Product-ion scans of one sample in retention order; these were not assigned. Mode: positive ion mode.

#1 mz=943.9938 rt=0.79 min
m/e Height
301.750 54
345.796 54
672.746 216
710.657 180
731.162 180
829.720 171
864.624 162
868.593 135
943.997 1000

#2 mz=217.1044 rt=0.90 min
m/e Height
85.067 90
105.015 71
113.059 68
173.080 65
174.973 71
177.102 101
183.100 82
191.096 76
194.964 41
198.963 41
199.000 27
217.104 1000

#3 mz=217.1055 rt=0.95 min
m/e Height
113.059 198
145.127 121
153.085 166
173.083 198
197.990 102
210.179 38
217.104 1000

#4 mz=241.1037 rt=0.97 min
m/e Height
109.099 31
152.074 101
212.974 56
223.059 63
230.784 21
231.056 63
241.105 1000

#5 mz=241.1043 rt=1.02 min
m/e Height
136.952 184
159.997 211
223.092 123
228.048 53
241.105 1000

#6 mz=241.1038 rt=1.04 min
m/e Height
145.850 34
167.102 129
181.081 106
195.053 106
195.958 106
202.924 179
207.138 106
241.104 1000

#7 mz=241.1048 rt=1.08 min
m/e Height
181.094 186
185.947 327
207.132 199
214.121 160
225.179 135
241.104 1000

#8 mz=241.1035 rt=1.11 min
m/e Height
101.061 263
157.088 219
159.129 140
188.000 219
197.114 175
205.197 175
206.984 219
215.022 228
217.782 202
241.104 1000

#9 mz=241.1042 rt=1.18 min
m/e Height
183.093 157
188.922 183
201.039 162
208.088 167
223.098 73
241.105 1000

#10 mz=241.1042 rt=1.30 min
m/e Height
114.065 112
181.032 138
205.040 194
207.133 92
223.059 230
241.103 1000

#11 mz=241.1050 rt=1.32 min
m/e Height
95.051 167
183.039 196
183.206 145
198.957 188
207.127 145
211.976 94
212.074 203
221.009 181
241.106 1000

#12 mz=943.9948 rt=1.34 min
m/e Height
309.366 29
636.399 127
640.737 78
738.833 64
777.904 103
787.800 98
831.290 74
833.100 132
833.330 78
862.135 147
932.745 118
943.997 1000

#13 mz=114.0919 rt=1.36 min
m/e Height
102.119 128
114.092 1000

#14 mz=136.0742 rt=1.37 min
m/e Height
119.051 288
121.062 184
136.073 1000

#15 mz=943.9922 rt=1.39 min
m/e Height
135.826 43
175.033 193
388.999 157
537.877 43
668.922 150
683.359 107
736.815 71
781.675 129
849.830 107
943.991 1000

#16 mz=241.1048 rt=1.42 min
m/e Height
183.099 256
185.936 225
195.136 147
197.047 225
214.929 194
217.039 124
237.025 116
241.104 1000

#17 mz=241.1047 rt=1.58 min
m/e Height
187.041 169
223.068 154
230.932 103
241.107 1000

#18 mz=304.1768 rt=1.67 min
m/e Height
113.059 1000
166.089 157
182.961 252
183.095 228
197.230 205
252.209 94
263.904 181
267.045 126
274.896 189
275.078 134
276.169 228
288.171 228

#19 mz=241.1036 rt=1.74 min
m/e Height
164.931 312
195.904 281
241.104 1000

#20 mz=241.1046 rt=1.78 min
m/e Height
108.043 167
153.056 136
181.073 117
192.088 235
206.990 185
225.188 142
241.101 1000

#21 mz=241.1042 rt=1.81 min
m/e Height
95.088 174
128.095 107
155.073 201
155.922 168
159.121 141
177.006 94
181.086 114
232.949 134
239.089 201
241.101 1000

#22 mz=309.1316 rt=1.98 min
m/e Height
109.065 240
216.927 109
223.095 146
291.141 130
299.091 109
309.130 1000

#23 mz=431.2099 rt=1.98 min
m/e Height
111.080 108
129.066 242
130.050 156
142.020 82
183.046 98
183.053 126
201.059 102
203.033 88
204.041 82
219.064 136
221.043 88
240.122 94
243.055 84
257.150 1000
268.093 96
269.080 98
270.102 114
275.161 240
329.115 156
355.089 116
373.105 108
415.110 152

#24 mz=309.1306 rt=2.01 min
m/e Height
115.111 77
251.066 130
291.045 77
291.137 88
301.998 77
306.123 42
307.148 73
309.131 1000

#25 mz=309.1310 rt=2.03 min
m/e Height
289.892 117
307.076 39
309.130 1000

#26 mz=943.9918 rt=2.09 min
m/e Height
436.776 137
519.824 185
568.743 129
573.903 129
642.325 234
657.055 121
696.781 161
786.771 121
792.720 113
803.945 169
844.744 161
867.814 218
883.644 48
934.088 137
943.988 1000

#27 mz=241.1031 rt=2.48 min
m/e Height
101.061 175
114.979 181
143.102 100
187.005 225
187.030 137
225.156 131
239.065 144
239.123 150
241.105 1000

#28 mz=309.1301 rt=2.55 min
m/e Height
133.090 54
191.016 39
237.025 36
238.914 78
245.045 75
272.936 75
275.056 69
287.227 18
288.896 96
289.913 90
296.069 51
309.129 1000

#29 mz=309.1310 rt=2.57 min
m/e Height
115.063 90
150.966 93
157.018 64
165.003 42
173.096 74
175.130 80
203.032 96
247.091 50
251.128 42
259.081 88
263.184 42
274.092 50
274.264 69
286.107 48
309.132 1000

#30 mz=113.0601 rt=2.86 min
m/e Height
100.989 109
113.060 1000

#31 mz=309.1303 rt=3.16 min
m/e Height
139.114 50
141.916 19
189.004 78
215.131 69
217.794 19
221.999 47
234.908 100
249.070 75
255.119 85
277.064 34
287.091 88
291.090 66
307.147 160
307.188 50
307.219 75
309.131 1000

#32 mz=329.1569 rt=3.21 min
m/e Height
123.967 93
149.059 132
163.049 75
216.121 96
247.942 71
248.105 107
256.881 64
258.876 57
263.927 104
290.896 71
305.872 79
312.924 68
327.062 107
327.141 193
329.156 1000

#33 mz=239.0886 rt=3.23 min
m/e Height
183.107 113
193.080 170
208.053 113
221.068 113
232.041 137
236.059 137
239.090 1000

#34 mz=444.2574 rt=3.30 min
m/e Height
103.067 245
190.103 204
216.124 192
217.127 156
230.110 120
230.143 186
233.078 1000
234.081 186
234.155 168
257.181 174
293.211 180
298.871 120
312.227 120
331.783 186
339.001 156
345.063 138
384.315 120
386.892 108
393.059 138
407.184 126
435.924 114
444.260 473

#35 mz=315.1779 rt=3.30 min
m/e Height
105.033 155
123.040 129
149.057 177
156.091 56
179.002 99
205.088 60
207.138 112
213.105 86
237.024 82
253.087 78
273.114 82
273.262 99
274.132 43
277.990 99
290.102 108
295.178 69
299.963 168
307.166 60
307.977 159
313.160 65
315.177 1000

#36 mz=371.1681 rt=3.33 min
m/e Height
195.905 133
237.150 80
239.055 80
257.072 112
257.142 96
268.258 88
283.871 88
293.873 177
313.862 108
315.346 116
317.986 145
327.185 68
346.418 189
351.985 84
354.872 84
367.192 120
371.170 1000

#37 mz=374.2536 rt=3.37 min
m/e Height
79.052 75
97.064 88
121.093 122
135.117 119
144.107 112
146.055 149
149.134 122
153.034 112
153.128 75
157.072 88
162.120 81
171.119 85
172.141 129
236.097 102
263.126 88
265.071 81
298.169 78
327.218 108
346.860 122
364.849 105
365.957 108
374.257 1000

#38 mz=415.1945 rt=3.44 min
m/e Height
203.023 80
205.080 97
240.171 67
249.060 87
268.839 100
273.881 107
288.337 124
303.037 127
305.055 94
308.848 64
315.123 114
315.848 64
321.151 67
336.863 64
354.932 87
368.884 74
369.255 80
383.059 94
399.063 74
403.031 127
409.373 74
415.194 1000

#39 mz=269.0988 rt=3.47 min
m/e Height
112.091 186
125.061 186
230.923 211
232.937 137
234.953 180
239.894 186
247.078 273
251.006 161
269.099 1000

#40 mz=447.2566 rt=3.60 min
m/e Height
102.095 55
181.014 43
209.156 39
235.109 35
239.077 34
240.094 34
284.193 43
330.081 42
331.130 34
351.153 34
377.959 48
400.109 48
402.396 66
404.921 47
405.205 39
405.855 43
406.212 40
409.917 40
412.098 37
428.064 37
429.240 37
447.256 1000

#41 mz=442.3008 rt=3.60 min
m/e Height
103.077 220
129.090 515
135.075 212
147.098 121
173.123 273
175.093 151
178.039 273
191.104 227
191.125 242
200.091 174
226.958 144
239.065 189
275.168 159
329.087 182
343.168 129
354.835 174
365.039 220
369.160 144
406.064 212
425.271 432
426.290 167
442.301 1000

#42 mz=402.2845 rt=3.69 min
m/e Height
95.078 212
113.059 154
134.013 218
145.052 147
157.051 199
163.147 333
203.037 173
204.131 205
221.163 167
251.126 160
285.178 199
287.287 192
303.013 186
307.184 199
314.865 199
340.204 167
343.109 192
367.242 205
400.198 199
400.268 308
400.299 167
402.287 1000

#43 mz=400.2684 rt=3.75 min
m/e Height
145.034 136
184.958 129
193.165 236
213.144 179
221.161 157
237.114 200
265.860 200
305.839 150
311.869 179
317.220 121
320.955 150
329.380 250
351.389 143
373.170 157
392.760 171
400.272 1000

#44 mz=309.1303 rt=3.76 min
m/e Height
115.063 62
162.023 65
169.054 45
221.178 60
230.890 45
231.853 69
241.002 65
251.205 67
256.944 51
266.009 78
274.155 85
287.996 67
290.906 60
291.036 56
291.083 74
293.194 87
298.943 69
299.904 98
299.995 71
305.835 56
307.121 54
309.130 1000

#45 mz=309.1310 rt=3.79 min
m/e Height
162.023 121
225.078 162
247.094 173
251.123 127
289.096 75
307.163 92
309.129 1000

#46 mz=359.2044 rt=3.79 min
m/e Height
133.101 90
161.137 94
167.058 74
179.052 70
181.046 115
184.075 164
199.146 66
207.038 49
219.101 90
227.063 98
229.108 111
234.868 172
249.148 86
257.925 172
301.144 107
305.225 135
343.160 74
349.233 102
357.236 135
357.691 156
359.204 1000

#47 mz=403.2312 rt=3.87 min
m/e Height
111.069 139
178.166 125
182.063 93
197.080 148
199.093 102
205.131 130
228.042 148
241.182 139
293.934 83
301.151 97
320.885 148
349.855 116
359.264 120
364.803 97
369.191 93
370.884 167
380.437 130
383.134 97
386.893 116
387.211 97
401.216 79
403.230 1000

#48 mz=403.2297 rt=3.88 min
m/e Height
141.051 139
179.135 170
188.066 144
201.067 103
243.123 93
282.102 57
295.137 186
311.102 103
360.881 113
363.948 155
380.973 124
384.975 98
385.229 134
386.004 52
387.907 113
403.234 1000

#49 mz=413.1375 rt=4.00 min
m/e Height
142.938 1000
144.925 216
149.134 233
160.947 422
253.195 172
254.197 379
255.156 207
271.201 147
272.209 224
343.208 138
353.088 129
371.175 233
396.239 233
398.776 138
413.139 164

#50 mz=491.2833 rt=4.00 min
m/e Height
112.996 168
169.121 146
171.118 136
183.098 91
184.032 86
200.235 132
212.890 95
242.067 155
271.194 205
305.058 123
307.135 91
326.893 95
363.184 159
377.196 123
425.127 109
433.238 109
443.142 127
471.125 168
473.229 95
475.051 91
489.224 95
491.283 1000

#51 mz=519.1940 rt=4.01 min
m/e Height
99.041 67
145.108 72
196.948 69
227.946 60
254.197 64
272.216 57
343.943 76
347.200 79
377.463 57
423.060 74
442.476 64
464.120 69
475.207 57
476.219 57
476.997 57
482.130 88
502.263 55
503.232 53
504.148 60
507.498 69
513.234 53
519.195 1000

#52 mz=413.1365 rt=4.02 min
m/e Height
93.070 171
121.102 177
142.939 1000
144.937 154
160.949 211
173.130 160
184.054 189
184.110 160
189.102 131
198.135 160
213.166 211
253.203 171
271.198 314
272.202 143
305.121 137
351.220 189
352.134 389
353.103 120
369.190 149
383.192 126
411.200 194
413.134 349

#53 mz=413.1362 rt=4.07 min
m/e Height
130.069 85
142.909 94
142.939 1000
142.975 85
143.939 85
144.918 94
147.127 127
160.949 127
177.117 99
183.114 151
197.130 354
233.149 127
253.162 80
263.882 76
264.040 52
265.145 90
271.213 118
280.125 90
313.078 94
315.854 137
411.159 241
413.140 321

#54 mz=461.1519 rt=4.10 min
m/e Height
167.022 252
175.146 170
189.053 211
190.953 170
229.177 177
236.078 163
244.011 231
244.060 218
253.179 190
271.204 510
272.203 163
276.064 177
318.906 218
335.231 163
344.874 197
425.119 381
435.450 238
443.142 1000
443.194 184
456.523 177
458.190 170
459.165 184

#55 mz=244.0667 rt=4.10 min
m/e Height
107.090 283
129.052 177
134.971 106
145.024 230
155.071 212
158.093 203
159.139 212
160.991 133
178.996 478
180.002 230
182.996 265
226.160 177
226.184 195
244.065 1000

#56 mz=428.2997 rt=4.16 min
m/e Height
85.027 111
93.072 143
99.077 111
121.100 68
142.940 93
144.103 90
145.050 79
157.046 65
189.167 100
217.113 108
225.176 93
231.172 72
235.137 100
249.179 97
306.685 100
340.888 93
351.198 72
365.013 79
409.837 82
410.240 65
413.143 158
428.301 1000

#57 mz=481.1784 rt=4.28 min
m/e Height
138.098 281
175.148 230
190.953 941
208.965 230
273.202 215
273.245 259
345.168 244
365.198 215
409.135 296
423.293 237
427.143 422
427.224 215
445.115 274
445.152 548
447.155 326
447.186 244
461.104 215
462.067 207
463.164 259
464.193 252
465.275 222
481.177 1000

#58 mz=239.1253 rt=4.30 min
m/e Height
203.026 42
221.148 38
223.170 24
235.947 72
239.124 1000

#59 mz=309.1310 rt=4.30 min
m/e Height
150.131 162
168.992 162
218.862 123
225.012 91
233.150 156
236.865 143
245.038 175
249.063 130
257.062 123
261.043 97
267.916 188
283.921 299
290.133 130
290.173 214
307.184 149
307.236 136
307.268 97
309.132 1000

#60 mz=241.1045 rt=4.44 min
m/e Height
83.086 185
190.205 44
194.911 222
197.030 230
197.060 170
216.966 200
221.922 163
228.939 200
229.165 133
233.071 141
241.104 1000

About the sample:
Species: Homo sapiens
Acquired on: maXis
Sample: time: Week 6; clinical group: healthy; material: skin swab, armpit; method: reverse phase C18, positive ESI, Maxis Impact II
Dataset: Lululemon clothes study
Repository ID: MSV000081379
